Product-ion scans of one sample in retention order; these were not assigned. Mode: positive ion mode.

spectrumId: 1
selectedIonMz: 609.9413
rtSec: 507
m/z | Relative intensity
81.0738 | 219
99.0816 | 333
115.0714 | 207
117.0914 | 815
118.0916 | 157
157.1056 | 235
157.1260 | 244
175.1340 | 702
186.1252 | 176
291.2191 | 146
313.2006 | 467
314.2081 | 139
331.2133 | 483
387.2316 | 139
389.2540 | 752
390.2548 | 216
429.2834 | 251
447.2968 | 1000
448.2947 | 270
505.3336 | 430
563.3781 | 408

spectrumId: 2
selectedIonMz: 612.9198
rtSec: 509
m/z | Relative intensity
115.0768 | 26
117.0913 | 63
157.1036 | 32
175.1342 | 29
186.1243 | 16
233.1763 | 20
255.1577 | 17
273.1719 | 18
291.2173 | 17
313.2001 | 27
331.2108 | 50
371.2402 | 21
389.2516 | 101
390.2593 | 24
429.2804 | 14
445.2814 | 13
447.2955 | 120
448.2995 | 21
503.3219 | 15
505.3337 | 97
506.3368 | 25
507.3401 | 13
561.3690 | 16
563.3777 | 57
564.3864 | 28
612.9194 | 1000

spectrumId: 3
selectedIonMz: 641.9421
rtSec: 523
m/z | Relative intensity
99.0818 | 13
117.0917 | 88
157.1060 | 18
175.1327 | 66
184.0723 | 27
186.1258 | 45
233.1765 | 35
291.2197 | 13
313.2009 | 33
331.2083 | 42
371.2452 | 22
389.2523 | 84
429.2850 | 30
445.2734 | 14
447.2983 | 104
448.3005 | 30
449.3045 | 16
503.3241 | 17
505.3359 | 95
506.3410 | 21
507.3392 | 12
545.3712 | 20
563.3780 | 62
621.4189 | 33
622.4167 | 25
641.9401 | 1000

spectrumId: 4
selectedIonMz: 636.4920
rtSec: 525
m/z | Relative intensity
99.0815 | 48
104.1084 | 314
105.1097 | 48
117.0926 | 161
157.1246 | 46
175.1330 | 199
184.0741 | 1000
185.0789 | 50
233.1760 | 125
313.2002 | 59
389.2466 | 71
429.2812 | 49
447.2959 | 145
453.4296 | 54
505.3381 | 106
506.3376 | 55
563.3749 | 112
618.4922 | 58
621.4192 | 70

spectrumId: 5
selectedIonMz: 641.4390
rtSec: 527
m/z | Relative intensity
184.0757 | 95
313.2052 | 32
389.2539 | 90
447.2919 | 66
505.3408 | 45
563.3789 | 54
621.4235 | 35
641.4388 | 1000

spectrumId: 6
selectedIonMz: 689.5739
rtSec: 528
m/z | Relative intensity
184.0747 | 70
285.2422 | 56
306.2824 | 50
308.2935 | 108
383.3235 | 110
384.3159 | 85
405.2994 | 50
411.3456 | 124
433.3271 | 59
549.4883 | 134
550.5020 | 66
575.5008 | 84
579.5328 | 93
581.5441 | 56
601.5189 | 58
689.5731 | 1000

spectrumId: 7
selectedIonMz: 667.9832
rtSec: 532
m/z | Relative intensity
87.0439 | 146
115.0768 | 261
117.0912 | 794
157.1053 | 156
157.1221 | 305
166.1314 | 184
175.1350 | 595
186.1249 | 194
215.1447 | 156
233.1765 | 505
254.2490 | 445
255.2534 | 182
282.2818 | 518
283.2870 | 194
291.2179 | 200
313.2037 | 292
313.2737 | 175
331.2115 | 301
389.2537 | 542
390.2615 | 173
429.2771 | 157
447.2976 | 1000
505.3378 | 547
506.3410 | 202
563.3781 | 495
564.3826 | 159
573.4916 | 161
621.4277 | 542

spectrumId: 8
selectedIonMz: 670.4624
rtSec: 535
m/z | Relative intensity
115.0764 | 9
117.0914 | 48
157.1047 | 22
157.1256 | 11
175.1350 | 31
186.1255 | 18
233.1799 | 24
255.1608 | 19
313.1996 | 19
331.2122 | 33
371.2487 | 10
389.2538 | 70
429.2842 | 9
447.2968 | 78
448.2991 | 19
505.3441 | 64
506.3441 | 18
561.3699 | 10
563.3811 | 62
564.3798 | 19
573.4950 | 21
574.4996 | 10
575.5015 | 12
576.5251 | 9
621.3815 | 10
621.4227 | 39
622.4258 | 14
670.4631 | 1000

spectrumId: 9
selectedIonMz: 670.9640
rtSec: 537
m/z | Relative intensity
99.0803 | 23
117.0915 | 61
157.1077 | 26
175.1335 | 82
186.1242 | 30
233.1779 | 32
273.1720 | 21
308.2990 | 24
313.1995 | 47
313.2742 | 19
331.2079 | 19
389.2538 | 89
447.2947 | 103
448.2984 | 39
487.3373 | 17
505.3388 | 108
506.3466 | 37
563.3757 | 67
564.3741 | 28
573.4918 | 21
575.5013 | 49
621.4199 | 38
622.4186 | 19
669.4468 | 20
670.9625 | 1000

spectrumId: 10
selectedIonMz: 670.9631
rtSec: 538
m/z | Relative intensity
117.0923 | 66
175.1353 | 92
313.1988 | 32
371.2477 | 30
389.2538 | 59
447.2954 | 91
505.3415 | 102
563.3798 | 61
564.3895 | 34
575.5059 | 87
576.5110 | 41
621.4235 | 42
670.9601 | 1000

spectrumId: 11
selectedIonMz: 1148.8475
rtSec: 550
m/z | Relative intensity
146.9818 | 78
184.0735 | 1000
185.0751 | 54
597.4868 | 88
598.4882 | 39
721.4795 | 156
722.4817 | 77
758.5692 | 463
759.5751 | 211
760.5750 | 60
780.5515 | 629
781.5552 | 275
782.5549 | 75

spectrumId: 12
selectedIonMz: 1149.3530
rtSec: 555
m/z | Relative intensity
86.0968 | 40
146.9820 | 96
184.0738 | 1000
185.0767 | 68
597.4855 | 68
598.4948 | 32
721.4811 | 150
722.4810 | 75
758.5688 | 393
759.5705 | 148
760.5798 | 65
780.5526 | 583
781.5543 | 240
782.5592 | 71

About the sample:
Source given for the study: food metagenome
Mass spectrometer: maXis
Preparation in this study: Foods extracted in ethanol; C18 reversed-phase UHPLC on a Bruker maXis Impact, positive polarity LC-MS/MS.
This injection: material: food; method: C18 RP-UHPLC, positive mode, maXis Impact; extract: ethanol; dose: 1x dilution
Project: FOOD Project - Plate 1
MassIVE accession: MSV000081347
